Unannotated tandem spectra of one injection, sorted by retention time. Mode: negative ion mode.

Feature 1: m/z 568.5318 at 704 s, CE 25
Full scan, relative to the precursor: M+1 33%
strong (>30%): 153.308 192.603 104.689 110.301 223.581 140.939 77.319

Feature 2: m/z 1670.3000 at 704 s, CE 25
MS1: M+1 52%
strong (>30%): 795.642 796.645
medium (5-30%): 281.249 168.043 78.958 301.947 799.609 798.613 282.255 797.636
weak (<5%): 309.283 837.083 772.595

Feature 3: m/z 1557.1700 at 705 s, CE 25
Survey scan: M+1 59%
strong (>30%): 305.250 283.265
medium (5-30%): 306.253 769.562 768.558 284.268 480.312
weak (<5%): 281.249

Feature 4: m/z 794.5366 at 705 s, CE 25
strong (>30%): 331.265 283.265
medium (5-30%): 305.250 480.311
weak (<5%): 279.233

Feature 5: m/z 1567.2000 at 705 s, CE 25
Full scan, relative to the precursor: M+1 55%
strong (>30%): 281.250 329.250 772.587 255.233 303.235 307.267 719.578 718.594
medium (5-30%): 1444.346 1135.893 636.243 753.563 283.264 282.252

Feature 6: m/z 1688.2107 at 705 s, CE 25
strong (>30%): 112.985
medium (5-30%): 281.249 772.591 283.265
weak (<5%): 257.876 347.279 608.861 279.917

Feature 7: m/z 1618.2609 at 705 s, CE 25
strong (>30%): 769.626 770.628 281.250
medium (5-30%): 168.043 772.590 78.958 744.601 283.266 282.253 743.609 798.613 301.879 309.282 796.648

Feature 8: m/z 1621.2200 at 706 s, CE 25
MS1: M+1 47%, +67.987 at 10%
strong (>30%): 281.250 772.590 773.593 283.265
medium (5-30%): 282.253 284.268

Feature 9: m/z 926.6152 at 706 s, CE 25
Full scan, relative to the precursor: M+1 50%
strong (>30%): 112.985

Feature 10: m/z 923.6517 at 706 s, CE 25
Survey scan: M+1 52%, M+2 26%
strong (>30%): 112.985
medium (5-30%): 795.647

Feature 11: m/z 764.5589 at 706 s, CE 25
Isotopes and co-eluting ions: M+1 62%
strong (>30%): 331.266 303.234 255.234
medium (5-30%): 764.562 305.249 704.562 450.301 317.249
weak (<5%): 291.235 303.270 432.290 478.331

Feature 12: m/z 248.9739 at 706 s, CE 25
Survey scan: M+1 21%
strong (>30%): 248.974
weak (<5%): 112.985

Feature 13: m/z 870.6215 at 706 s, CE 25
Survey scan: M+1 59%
strong (>30%): 319.265 810.604 305.249
medium (5-30%): 283.266 281.250 112.985 297.281 508.340 293.253 687.912 665.120 646.606

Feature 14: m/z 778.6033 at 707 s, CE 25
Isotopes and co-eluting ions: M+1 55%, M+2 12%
strong (>30%): 255.234 718.579 329.250
medium (5-30%): 241.218 269.249 480.351 466.333

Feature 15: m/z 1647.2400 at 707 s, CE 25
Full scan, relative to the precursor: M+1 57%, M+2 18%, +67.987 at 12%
strong (>30%): 281.249
medium (5-30%): 798.605 282.253 772.589 773.592 799.607 283.265 309.281 768.556
weak (<5%): 797.653 284.269 305.250 310.284

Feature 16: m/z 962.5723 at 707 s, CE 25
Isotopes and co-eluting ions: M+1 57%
strong (>30%): 174.956 146.961
weak (<5%): 76.435 87.484 214.293

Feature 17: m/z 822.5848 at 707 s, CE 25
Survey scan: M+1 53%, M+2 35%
strong (>30%): 281.250 303.234 283.264 772.589
medium (5-30%): 311.297 358.285 357.279 524.593 657.182
weak (<5%): 193.822 183.896 198.024

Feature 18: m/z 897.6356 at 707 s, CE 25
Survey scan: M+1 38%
strong (>30%): 112.985
medium (5-30%): 769.623
weak (<5%): 360.658

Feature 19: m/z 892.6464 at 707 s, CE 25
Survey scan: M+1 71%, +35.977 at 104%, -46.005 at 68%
strong (>30%): 359.297 832.631 355.267
medium (5-30%): 499.740 331.266 329.251 152.996 414.030 492.205 621.051 290.774 401.320 239.300

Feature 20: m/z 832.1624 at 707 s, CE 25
strong (>30%): 281.250 772.590 283.265
medium (5-30%): 255.234
weak (<5%): 508.342

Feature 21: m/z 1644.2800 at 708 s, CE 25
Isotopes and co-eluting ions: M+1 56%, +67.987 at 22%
strong (>30%): 795.642 796.644
medium (5-30%): 769.627 770.627 168.043 281.250 78.958 283.265 773.594 282.254 772.589

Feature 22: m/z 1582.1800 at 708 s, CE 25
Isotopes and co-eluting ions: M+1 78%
strong (>30%): 305.249 768.556 283.265
medium (5-30%): 331.266 480.315 306.253 794.574 281.249 769.559 726.550
weak (<5%): 307.263 279.231

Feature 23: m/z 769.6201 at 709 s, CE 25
strong (>30%): 305.250 306.253 283.265
medium (5-30%): 168.043 284.268 78.958 481.315
weak (<5%): 140.011 480.313 196.038

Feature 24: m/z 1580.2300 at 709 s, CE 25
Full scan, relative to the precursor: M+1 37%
strong (>30%): 305.249 283.265
medium (5-30%): 306.253 768.557 769.561 281.249 480.309 305.286 284.270
weak (<5%): 510.771 78.959 248.095 101.276

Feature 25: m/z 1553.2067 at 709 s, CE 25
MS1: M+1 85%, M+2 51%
strong (>30%): 305.250 768.557 283.264
medium (5-30%): 281.249 140.012 1086.520
weak (<5%): 303.236 291.236 212.492 245.089 196.038

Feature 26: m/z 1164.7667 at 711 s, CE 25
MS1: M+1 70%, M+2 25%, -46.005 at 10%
strong (>30%): 179.056 1118.764 161.045 101.024 89.023 221.067 143.034 794.656 113.024 119.034
medium (5-30%): 632.600 263.078 87.008 131.034

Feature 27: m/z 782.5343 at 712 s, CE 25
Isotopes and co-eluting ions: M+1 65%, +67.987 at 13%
strong (>30%): 281.250 305.250 714.547
medium (5-30%): 333.281 319.265 293.251 307.266 321.281 283.264 450.303
weak (<5%): 494.365

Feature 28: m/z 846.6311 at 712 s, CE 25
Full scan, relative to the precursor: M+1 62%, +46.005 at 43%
strong (>30%): 269.250 309.281 786.604
medium (5-30%): 357.281 281.249 796.644 297.280 112.985 846.620 255.234
weak (<5%): 778.566 168.042 337.311

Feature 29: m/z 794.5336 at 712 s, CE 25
strong (>30%): 331.265 307.265 305.250 281.250 283.265 726.547 279.234
medium (5-30%): 303.234 309.280 321.281 140.011 311.296 301.905 480.313

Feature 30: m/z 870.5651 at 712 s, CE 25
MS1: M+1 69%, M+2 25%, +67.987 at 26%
strong (>30%): 355.265 802.578
medium (5-30%): 311.275 464.318 327.233 810.624 305.250 112.985 363.328 360.299 359.299 78.958 107.013 274.851

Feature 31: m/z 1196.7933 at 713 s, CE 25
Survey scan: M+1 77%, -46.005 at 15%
strong (>30%): 161.045 1150.791 179.056 101.024 89.024 221.066 143.035
medium (5-30%): 119.034 113.024 263.078 826.677 431.482 383.120 125.023

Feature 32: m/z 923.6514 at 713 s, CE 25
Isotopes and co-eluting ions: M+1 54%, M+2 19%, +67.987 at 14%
strong (>30%): 112.985
medium (5-30%): 795.644

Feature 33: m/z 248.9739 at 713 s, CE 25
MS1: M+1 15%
strong (>30%): 248.974
weak (<5%): 112.985 237.082

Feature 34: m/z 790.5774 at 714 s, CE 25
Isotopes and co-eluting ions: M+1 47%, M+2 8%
strong (>30%): 357.281 255.234 281.249 329.250 730.578 790.579
medium (5-30%): 450.303 478.334 253.218 343.263 283.265 285.260 327.235
weak (<5%): 269.250

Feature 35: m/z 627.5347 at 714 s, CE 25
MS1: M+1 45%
strong (>30%): 151.045 500.379 299.874 166.102

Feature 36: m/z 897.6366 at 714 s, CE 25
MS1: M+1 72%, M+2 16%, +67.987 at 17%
strong (>30%): 112.985
medium (5-30%): 791.770 138.212 170.275

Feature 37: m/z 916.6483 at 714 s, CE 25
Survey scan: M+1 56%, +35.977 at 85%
strong (>30%): 327.234 856.624 283.244
medium (5-30%): 102.956 848.495

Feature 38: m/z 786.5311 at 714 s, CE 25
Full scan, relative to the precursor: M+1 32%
strong (>30%): 255.234 269.250 281.250 283.265 309.281
medium (5-30%): 718.536 297.281 168.042
weak (<5%): 241.219 279.235

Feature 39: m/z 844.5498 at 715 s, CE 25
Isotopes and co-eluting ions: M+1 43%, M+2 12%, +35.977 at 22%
strong (>30%): 329.250 776.562 281.250
medium (5-30%): 285.260 784.606 464.316 295.264 78.958 337.313 327.235 757.568 306.252 305.247 301.218

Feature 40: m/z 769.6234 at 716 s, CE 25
strong (>30%): 769.628 305.249 281.249 306.253 168.043
medium (5-30%): 309.281 283.265 78.958 284.269
weak (<5%): 140.011 282.255 481.322 196.038 480.310

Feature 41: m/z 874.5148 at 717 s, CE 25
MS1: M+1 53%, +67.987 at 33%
strong (>30%): 874.516 281.250
medium (5-30%): 564.264 562.247 298.002 411.207 283.266 279.993
weak (<5%): 413.223 112.985 288.345 196.038 354.025 309.282

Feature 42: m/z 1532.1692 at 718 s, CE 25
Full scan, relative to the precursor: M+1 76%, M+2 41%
strong (>30%): 281.249 744.557 283.265
medium (5-30%): 745.559 282.254 309.280
weak (<5%): 255.234 480.309

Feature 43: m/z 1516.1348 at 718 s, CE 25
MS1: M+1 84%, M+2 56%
strong (>30%): 281.250 309.281
medium (5-30%): 744.560 770.573 283.265 282.252

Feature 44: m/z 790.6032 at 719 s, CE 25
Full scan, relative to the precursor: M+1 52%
strong (>30%): 281.249 255.234 730.579 343.266
medium (5-30%): 357.281 329.251 283.267 269.250 253.218 327.232 492.348 744.559
weak (<5%): 466.331 478.329

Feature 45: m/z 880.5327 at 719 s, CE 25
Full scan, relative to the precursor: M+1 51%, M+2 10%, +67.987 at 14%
strong (>30%): 281.249 744.558
medium (5-30%): 283.265 329.250 112.985 480.312 820.626 812.540

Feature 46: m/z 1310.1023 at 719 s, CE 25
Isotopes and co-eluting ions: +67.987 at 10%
strong (>30%): 281.250 744.562 283.266
medium (5-30%): 301.899 480.311 519.436

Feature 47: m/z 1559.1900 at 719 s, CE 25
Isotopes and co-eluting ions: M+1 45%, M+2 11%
strong (>30%): 281.250
medium (5-30%): 283.264 744.562 282.253 745.563 284.269 309.282
weak (<5%): 140.012

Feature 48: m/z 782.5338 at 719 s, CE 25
strong (>30%): 319.265 305.249 283.265
medium (5-30%): 281.250 295.264 714.547 333.282 297.281 255.234 307.262

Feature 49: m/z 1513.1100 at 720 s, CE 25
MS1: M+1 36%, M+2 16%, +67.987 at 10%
strong (>30%): 281.250 283.265
medium (5-30%): 282.253 744.558 745.560 284.269

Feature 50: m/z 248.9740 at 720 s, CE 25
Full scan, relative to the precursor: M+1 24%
strong (>30%): 248.974
weak (<5%): 170.103 150.806 182.124

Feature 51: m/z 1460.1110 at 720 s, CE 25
strong (>30%): 281.250
medium (5-30%): 714.547 744.559 283.266 295.265 255.234 301.948
weak (<5%): 267.234

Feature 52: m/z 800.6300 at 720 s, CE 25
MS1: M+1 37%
strong (>30%): 592.568 754.626 89.023 101.023 113.024 281.248 119.034
medium (5-30%): 282.253 283.261 310.283 307.265 311.295 308.825 79.088

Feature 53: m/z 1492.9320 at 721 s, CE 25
strong (>30%): 281.249 282.253 283.262 290.089 745.561
medium (5-30%): 746.565 284.269 87.008 744.564 747.570 1492.929 285.273

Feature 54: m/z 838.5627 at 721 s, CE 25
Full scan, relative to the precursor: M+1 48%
strong (>30%): 281.250 309.280 770.575

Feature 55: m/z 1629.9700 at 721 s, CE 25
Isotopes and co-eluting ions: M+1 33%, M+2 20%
strong (>30%): 290.091 87.008
medium (5-30%): 1594.094 134.521 1483.643 124.825 120.939

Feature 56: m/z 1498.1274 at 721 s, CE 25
strong (>30%): 281.250 305.250 752.560 333.280 744.559
medium (5-30%): 283.265 436.288 140.011 1041.421
weak (<5%): 286.073 324.686

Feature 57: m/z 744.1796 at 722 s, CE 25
strong (>30%): 281.250 283.265
weak (<5%): 480.312

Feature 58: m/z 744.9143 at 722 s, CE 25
strong (>30%): 281.249 283.265
medium (5-30%): 282.253
weak (<5%): 480.311

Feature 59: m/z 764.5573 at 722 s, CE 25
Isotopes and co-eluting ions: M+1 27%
strong (>30%): 303.234
medium (5-30%): 764.561 255.233 478.333 317.250 460.324 259.245 704.558
weak (<5%): 331.266

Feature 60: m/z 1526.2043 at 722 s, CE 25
strong (>30%): 281.249 744.560
medium (5-30%): 283.265 140.012
weak (<5%): 282.254

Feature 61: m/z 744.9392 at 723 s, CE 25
strong (>30%): 281.250 283.265
medium (5-30%): 282.253

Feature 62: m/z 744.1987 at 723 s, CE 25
strong (>30%): 281.250 283.265
weak (<5%): 480.312

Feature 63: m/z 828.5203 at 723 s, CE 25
strong (>30%): 281.250 293.249 283.266
medium (5-30%): 768.588 744.551 89.024 307.266 321.284 620.591 782.645 279.235 101.024 106.034

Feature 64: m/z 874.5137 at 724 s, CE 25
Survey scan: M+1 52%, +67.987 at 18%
strong (>30%): 874.516 281.250
medium (5-30%): 564.264 411.209 298.002 562.250 283.264 279.991 413.225
weak (<5%): 112.985 196.038 447.185 223.965 164.927

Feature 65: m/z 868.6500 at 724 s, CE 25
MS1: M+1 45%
strong (>30%): 331.266 808.628
medium (5-30%): 112.985 359.297 305.250 494.363 301.945 584.855 460.252 217.849 301.864 309.043 325.077

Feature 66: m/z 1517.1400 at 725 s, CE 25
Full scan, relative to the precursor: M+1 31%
strong (>30%): 281.250
medium (5-30%): 282.253 309.281 283.265 744.556 745.559 770.573 771.580 310.285 284.269

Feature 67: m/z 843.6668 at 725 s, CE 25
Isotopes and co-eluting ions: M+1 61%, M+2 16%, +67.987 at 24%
strong (>30%): 783.641
medium (5-30%): 168.043 78.958

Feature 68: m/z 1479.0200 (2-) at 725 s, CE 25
strong (>30%): 744.561 281.250 745.560 283.266
medium (5-30%): 290.091 1466.902 2570.742 2218.496 1467.955 2718.177 470.625 299.219 194.749 169.295

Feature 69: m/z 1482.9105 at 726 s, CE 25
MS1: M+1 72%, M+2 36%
strong (>30%): 281.250 306.084
medium (5-30%): 714.551 87.008 715.553 158.045

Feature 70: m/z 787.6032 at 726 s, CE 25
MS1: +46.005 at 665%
strong (>30%): 281.249 282.252 787.612 255.234
medium (5-30%): 297.281 298.285 301.904 256.237 295.266 296.271 269.251 324.299 283.267 168.042

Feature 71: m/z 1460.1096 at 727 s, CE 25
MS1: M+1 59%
strong (>30%): 281.249
medium (5-30%): 714.553 744.558 283.265 267.233
weak (<5%): 480.306 450.298 742.237 381.936

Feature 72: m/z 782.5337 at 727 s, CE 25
strong (>30%): 319.265 305.250 283.265 281.250
medium (5-30%): 309.281 714.548 267.234 297.280
weak (<5%): 480.312

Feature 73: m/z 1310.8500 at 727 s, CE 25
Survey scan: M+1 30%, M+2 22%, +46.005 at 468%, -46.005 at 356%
strong (>30%): 113.024 161.046 101.024 1310.840 89.024
medium (5-30%): 119.034 143.034 179.055 100.040 220.083 221.066 85.029 1107.747 424.148

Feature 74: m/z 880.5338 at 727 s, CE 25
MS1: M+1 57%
strong (>30%): 281.250 744.557 283.266
medium (5-30%): 301.950 834.531 112.986 820.632
weak (<5%): 88.039

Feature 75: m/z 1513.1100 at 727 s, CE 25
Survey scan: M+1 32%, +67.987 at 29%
strong (>30%): 281.250
medium (5-30%): 283.266 282.253 744.556 714.551 267.235 745.562 284.269 295.267
weak (<5%): 146.662

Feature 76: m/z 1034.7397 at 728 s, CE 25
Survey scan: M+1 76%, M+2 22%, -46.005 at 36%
strong (>30%): 988.732 179.056 89.024 161.045 101.024
medium (5-30%): 113.024 301.949 119.035 143.034 420.388 664.626 808.663 85.029 265.986

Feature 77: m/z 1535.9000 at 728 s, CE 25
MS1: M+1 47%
strong (>30%): 290.089 312.072 87.008 1467.936
medium (5-30%): 113.024 301.896 281.249 1506.870 142.050 255.233 708.183 643.016 104.328 110.822

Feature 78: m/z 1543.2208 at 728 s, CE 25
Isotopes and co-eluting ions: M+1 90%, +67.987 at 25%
strong (>30%): 281.249 744.558 283.265
weak (<5%): 480.311 282.253

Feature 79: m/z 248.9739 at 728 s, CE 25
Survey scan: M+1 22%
strong (>30%): 248.974
weak (<5%): 112.985 158.159 202.032

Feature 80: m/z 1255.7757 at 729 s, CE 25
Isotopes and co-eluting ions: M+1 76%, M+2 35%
strong (>30%): 1255.777
weak (<5%): 96.959 1253.433 106.913 555.819 79.944

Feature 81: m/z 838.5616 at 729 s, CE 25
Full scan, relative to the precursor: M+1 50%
strong (>30%): 281.250 770.575 309.281 307.265
medium (5-30%): 253.217 283.266 335.298 281.218 506.327 255.233 337.313 288.934 611.646 137.901

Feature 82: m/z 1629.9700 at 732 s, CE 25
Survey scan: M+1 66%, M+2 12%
strong (>30%): 290.089 87.008 112.985 281.250
medium (5-30%): 797.665 246.610 171.242 277.217

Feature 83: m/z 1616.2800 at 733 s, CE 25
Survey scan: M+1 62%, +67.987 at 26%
strong (>30%): 783.640 784.645
medium (5-30%): 757.626 281.250 168.042 78.958 756.574 282.252
weak (<5%): 309.279

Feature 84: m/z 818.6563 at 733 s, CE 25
strong (>30%): 758.620 281.250 282.253
medium (5-30%): 283.256 168.043 255.234 309.281 310.283 78.958 757.614

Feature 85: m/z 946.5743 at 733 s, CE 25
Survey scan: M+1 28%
strong (>30%): 174.956 146.961
weak (<5%): 487.381 118.965

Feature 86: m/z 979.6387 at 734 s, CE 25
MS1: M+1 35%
strong (>30%): 112.985
medium (5-30%): 301.903 180.974 783.642 703.409 188.967 516.729 195.832 302.676

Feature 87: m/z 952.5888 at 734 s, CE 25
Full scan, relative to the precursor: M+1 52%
strong (>30%): 112.985
medium (5-30%): 180.973

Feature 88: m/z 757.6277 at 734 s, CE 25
strong (>30%): 281.250 757.619 282.253
medium (5-30%): 168.043 78.958 309.281 310.284 493.351 492.348

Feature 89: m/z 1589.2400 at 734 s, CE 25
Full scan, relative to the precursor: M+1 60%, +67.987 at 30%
strong (>30%): 281.249 757.614 756.594
medium (5-30%): 282.252 783.636 309.279 78.958
weak (<5%): 492.354

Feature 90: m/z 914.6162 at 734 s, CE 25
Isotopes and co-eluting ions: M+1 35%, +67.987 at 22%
strong (>30%): 112.985
weak (<5%): 109.139 170.091 296.716

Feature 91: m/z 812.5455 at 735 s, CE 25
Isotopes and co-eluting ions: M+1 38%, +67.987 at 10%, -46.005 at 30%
strong (>30%): 281.250
medium (5-30%): 323.297 744.560 283.265 295.265 349.312 267.234 309.281 255.234

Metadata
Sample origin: Homo sapiens
MS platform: ABI Sciex 6600 TripleTOF
Genotype: wild type
Material: Cultured cells
Strain: PLC/PRF/5 (PLC) hepatocellular carcinoma cell line
Sample: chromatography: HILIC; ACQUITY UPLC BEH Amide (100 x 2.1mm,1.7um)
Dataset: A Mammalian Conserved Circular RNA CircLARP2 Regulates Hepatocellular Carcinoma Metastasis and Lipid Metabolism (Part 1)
